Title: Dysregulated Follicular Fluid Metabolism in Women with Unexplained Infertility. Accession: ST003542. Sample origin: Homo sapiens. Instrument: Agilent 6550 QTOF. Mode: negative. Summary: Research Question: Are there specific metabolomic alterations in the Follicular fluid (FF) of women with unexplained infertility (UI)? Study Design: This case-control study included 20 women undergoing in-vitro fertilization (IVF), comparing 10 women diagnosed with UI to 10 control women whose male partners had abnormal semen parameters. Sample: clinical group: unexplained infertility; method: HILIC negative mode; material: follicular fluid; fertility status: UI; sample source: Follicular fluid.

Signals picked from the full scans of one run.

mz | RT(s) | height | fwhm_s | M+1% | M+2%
659.530 | 58 | 2.3e3 | 11 | - | -
671.261 | 60 | 2.6e5 | 11 | 31 | 32
653.483 | 60 | 5.6e3 | 11 | 36 | -
655.494 | 60 | 5.0e3 | 11 | - | -
834.701 | 60 | 4.8e3 | 11 | - | -
629.481 | 60 | 4.0e3 | 11 | - | -
836.709 | 60 | 3.3e3 | 11 | - | -
731.521 | 60 | 2.4e3 | 11 | - | -
631.491 | 60 | 2.2e3 | 11 | - | -
410.216 | 63 | 1.6e5 | 10 | 20 | 30
374.240 | 63 | 9.3e4 | 13 | 20 | -
420.245 | 63 | 2.0e4 | 13 | - | -
747.516 | 63 | 1.1e4 | 10 | - | -
684.590 | 63 | 8.1e3 | 13 | - | -
223.024 | 63 | 4.3e3 | 12 | - | -
944.807 | 63 | 4.1e3 | 18 | - | -
946.819 | 63 | 3.5e3 | 15 | 55 | -
643.236 | 67 | 1.7e6 | 10 | 33 | 36
653.264 | 67 | 3.2e4 | 13 | - | -
682.580 | 67 | 1.3e4 | 10 | - | -
108.899 | 67 | 8.1e3 | 10 | - | -
483.282 | 70 | 3.8e4 | 10 | - | -
395.157 | 70 | 1.7e4 | 10 | - | -
485.280 | 70 | 1.5e4 | 14 | 28 | -
792.526 | 73 | 4.5e5 | 10 | 44 | -
820.554 | 73 | 2.9e5 | 10 | 43 | 38
794.534 | 73 | 2.9e5 | 10 | 37 | 22
802.552 | 73 | 2.4e5 | 10 | 45 | -
818.534 | 73 | 2.1e5 | 10 | 41 | -
830.581 | 73 | 1.3e5 | 10 | 43 | -
331.260 | 73 | 1.0e5 | 10 | 21 | -
804.563 | 73 | 9.4e4 | 10 | 36 | 15
828.564 | 73 | 9.4e4 | 10 | 39 | -
357.275 | 73 | 7.8e4 | 10 | 23 | -
742.531 | 73 | 4.8e4 | 10 | 44 | -
856.593 | 73 | 2.8e4 | 10 | - | -
852.563 | 73 | 2.6e4 | 10 | 42 | -
770.559 | 73 | 2.5e4 | 10 | 42 | 19
768.536 | 73 | 2.2e4 | 14 | 37 | -
851.554 | 73 | 1.8e4 | 10 | - | -
